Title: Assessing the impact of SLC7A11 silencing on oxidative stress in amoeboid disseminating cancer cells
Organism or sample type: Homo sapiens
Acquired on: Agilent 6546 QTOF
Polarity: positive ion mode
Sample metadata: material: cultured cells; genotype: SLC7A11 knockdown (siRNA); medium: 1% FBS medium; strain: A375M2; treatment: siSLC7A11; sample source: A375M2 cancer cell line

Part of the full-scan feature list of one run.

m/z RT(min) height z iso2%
619.411 9.85 9.5e3 1 -
269.111 9.85 9.1e3 - -
376.891 9.85 8.3e3 - -
109.942 9.85 8.1e3 - -
302.890 9.85 6.2e3 - -
127.072 9.85 5.7e3 - -
171.098 9.87 2.7e4 - -
613.246 9.89 1.3e4 - -
300.215 9.90 1.4e4 - -
495.237 9.90 1.2e4 1 -
144.173 9.90 1.2e4 - -
169.096 9.90 8.1e3 - -
158.968 9.90 7.2e3 - -
450.808 9.92 8.8e3 - -
1005.620 9.92 5.5e3 - -
520.329 9.94 9.6e3 - -
396.884 9.94 7.0e3 - -
498.801 9.94 5.7e3 - -
334.220 9.95 1.4e4 - -
416.226 9.95 8.0e3 - -
200.928 9.95 6.2e3 - -
239.965 9.97 9.7e3 - -
288.179 9.99 1.3e4 - -
136.930 9.99 8.4e3 - -
198.939 10.00 2.1e4 - -
609.305 10.00 7.4e3 - -
374.914 10.00 7.3e3 - -
320.156 10.00 6.5e3 - -
370.158 10.02 1.6e4 - -
218.938 10.02 1.0e4 - -
133.031 10.04 1.2e4 - -
319.068 10.04 9.8e3 - -
284.145 10.04 7.9e3 - -
657.271 10.04 6.6e3 - -
1122.850 10.04 5.4e3 - -
202.085 10.05 1.1e4 - -
732.494 10.05 9.5e3 - -
160.075 10.05 7.4e3 - -
489.014 10.05 6.4e3 - -
1122.963 10.05 6.2e3 - -
218.909 10.05 5.9e3 - -
1123.071 10.05 5.7e3 - -
1263.332 10.05 5.6e3 - -
539.264 10.07 1.1e4 1 -
180.079 10.07 6.5e3 - -
1263.086 10.07 6.3e3 2 -
1263.207 10.07 6.1e3 - -
186.057 10.07 6.0e3 - -
236.909 10.07 5.4e3 - -
564.354 10.09 8.4e3 - -
453.340 10.10 1.5e4 - -
115.086 10.12 2.5e4 - -
301.112 10.12 1.8e4 - -
183.148 10.12 1.4e4 - -
112.111 10.12 1.4e4 - -
169.132 10.12 1.0e4 - -
819.245 10.12 9.6e3 - -
158.116 10.12 8.9e3 - -
910.059 10.12 8.9e3 - -
396.896 10.12 7.4e3 - -
647.018 10.12 6.9e3 - -
267.118 10.12 6.4e3 - -
290.194 10.14 2.8e4 - -
229.153 10.14 2.7e4 - -
471.057 10.14 1.9e4 - -
169.096 10.14 1.9e4 - -
144.064 10.14 1.7e4 - -
251.101 10.14 1.4e4 - -
458.153 10.14 1.3e4 - -
334.114 10.14 1.3e4 - -
819.143 10.14 1.1e4 - -
957.510 10.14 1.1e4 - -
113.070 10.14 1.0e4 - -
295.094 10.14 9.7e3 - -
910.041 10.14 8.9e3 - -
290.136 10.14 8.2e3 - -
493.038 10.14 7.7e3 - -
1249.656 10.14 7.4e3 - -
818.843 10.14 7.3e3 - -
744.767 10.14 7.2e3 - -
653.330 10.14 7.2e3 - -
125.070 10.14 7.0e3 - -
714.558 10.15 2.8e4 3 -
1071.577 10.15 2.6e4 - -
952.850 10.15 2.6e4 - -
1071.329 10.15 2.1e4 2 -
1074.200 10.15 1.5e4 - -
714.974 10.15 1.5e4 - -
1224.374 10.15 1.3e4 - -
857.867 10.15 1.3e4 - -
781.425 10.15 1.2e4 - -
659.746 10.15 1.1e4 - -
857.064 10.15 1.1e4 - -
954.854 10.15 1.1e4 3 -
857.967 10.15 1.1e4 - -
780.061 10.15 1.1e4 - -
955.290 10.15 1.0e4 - -
819.045 10.15 1.0e4 - -
952.181 10.15 1.0e4 1 -
1224.805 10.15 9.0e3 - -
